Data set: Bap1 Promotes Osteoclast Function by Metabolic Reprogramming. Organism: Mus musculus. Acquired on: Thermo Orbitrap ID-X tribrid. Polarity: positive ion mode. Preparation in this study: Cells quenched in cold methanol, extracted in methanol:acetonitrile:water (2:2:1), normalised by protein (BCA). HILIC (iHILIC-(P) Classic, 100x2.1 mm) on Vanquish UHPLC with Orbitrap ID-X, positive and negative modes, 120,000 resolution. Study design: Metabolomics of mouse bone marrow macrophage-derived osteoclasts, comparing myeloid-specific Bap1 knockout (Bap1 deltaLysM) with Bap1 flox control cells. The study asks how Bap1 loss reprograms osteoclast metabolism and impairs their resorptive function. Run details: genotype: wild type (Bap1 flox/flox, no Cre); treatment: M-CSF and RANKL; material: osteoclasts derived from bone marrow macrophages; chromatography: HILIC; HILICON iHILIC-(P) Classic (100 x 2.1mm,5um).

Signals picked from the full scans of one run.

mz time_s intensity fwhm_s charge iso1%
691.352 308 4.4e4 7 - -
84.081 308 4.3e4 10 - -
755.403 308 4.0e4 10 - -
162.124 308 3.7e4 9 - -
345.213 308 3.3e4 17 - -
423.237 308 3.2e4 10 - -
662.318 308 3.1e4 9 - -
345.225 308 2.7e4 16 - -
685.424 308 2.4e4 7 - -
344.926 308 2.1e4 12 - -
486.304 308 2.1e4 12 - -
570.364 308 1.8e4 10 - -
678.291 309 1.1e5 10 2 84
167.048 309 9.8e4 10 - -
194.085 309 8.6e4 53 - -
348.179 309 8.1e4 9 2 63
573.299 309 4.5e4 9 - -
677.244 309 3.9e4 21 - -
433.748 309 3.1e4 10 - -
239.139 309 2.7e4 23 - -
361.245 309 2.2e4 21 - -
186.222 309 2.0e4 14 - -
456.256 311 9.4e4 10 1 19
450.750 311 8.4e4 10 2 65
231.098 311 5.1e4 21 - -
472.923 311 4.4e4 9 - -
400.923 311 4.1e4 12 - -
713.327 311 2.8e4 9 - -
532.890 311 2.5e4 9 - -
276.196 311 2.1e4 29 - -
432.281 311 1.8e4 14 - -
432.238 311 1.3e4 12 - -
504.285 313 1.0e5 9 - -
533.329 313 8.8e4 9 - -
348.070 313 6.9e4 11 - -
194.139 313 6.8e4 21 - -
74.024 313 5.1e4 10 - -
75.026 313 5.0e4 9 - -
395.732 313 5.0e4 9 - -
284.184 313 4.1e4 17 - -
450.263 313 4.1e4 7 - -
438.908 313 4.1e4 10 - -
342.166 313 3.9e4 19 - -
189.087 313 3.7e4 11 - -
272.649 313 3.7e4 11 - -
836.429 313 3.6e4 9 - -
865.478 313 3.1e4 12 - -
191.048 313 3.0e4 9 - -
763.410 313 2.8e4 9 - -
188.035 313 2.6e4 7 - -
733.428 313 2.5e4 7 - -
456.293 313 2.4e4 12 - -
375.224 313 2.1e4 18 - -
120.081 313 2.0e4 38 - -
150.030 313 1.9e4 9 - -
516.930 313 1.6e4 10 - -
365.207 313 1.6e4 43 - -
202.109 313 1.4e4 40 - -
213.094 313 1.4e4 21 - -
585.336 313 1.2e4 12 - -
115.075 313 1.2e4 14 - -
121.101 313 1.1e4 7 - -
105.070 313 1.0e4 19 - -
288.203 314 1.6e5 12 1 10
144.102 314 1.0e5 11 - -
503.319 314 9.9e4 11 1 23
288.192 314 8.4e4 14 - -
105.045 314 5.5e4 163 - -
324.678 314 5.4e4 11 - -
257.161 314 3.8e4 9 - -
910.923 314 3.5e4 11 2 150
557.317 314 3.5e4 7 - -
509.254 314 3.3e4 9 - -
102.055 314 3.2e4 17 - -
96.044 314 2.2e4 18 - -
233.113 314 2.2e4 33 - -
677.745 314 1.8e4 17 - -
160.061 314 1.5e4 9 - -
111.080 314 1.5e4 24 - -
101.060 314 1.3e4 14 - -
167.081 314 1.3e4 18 - -
212.101 314 1.2e4 14 - -
193.133 314 1.0e4 18 - -
125.090 314 9.6e3 12 - -
260.197 316 1.6e5 12 1 14
370.091 316 1.1e5 11 - -
190.053 316 6.5e4 9 - -
217.155 316 5.3e4 9 - -
317.218 316 4.9e4 12 - -
403.212 316 4.7e4 11 - -
416.250 316 3.4e4 12 - -
502.152 316 3.3e4 7 - -
428.287 316 3.1e4 14 - -
288.167 316 3.1e4 9 - -
272.172 316 2.3e4 21 - -
174.185 316 2.1e4 7 - -
515.319 316 2.0e4 18 - -
273.108 316 1.8e4 7 - -
573.335 316 1.8e4 7 - -
255.218 318 1.6e5 19 1 14
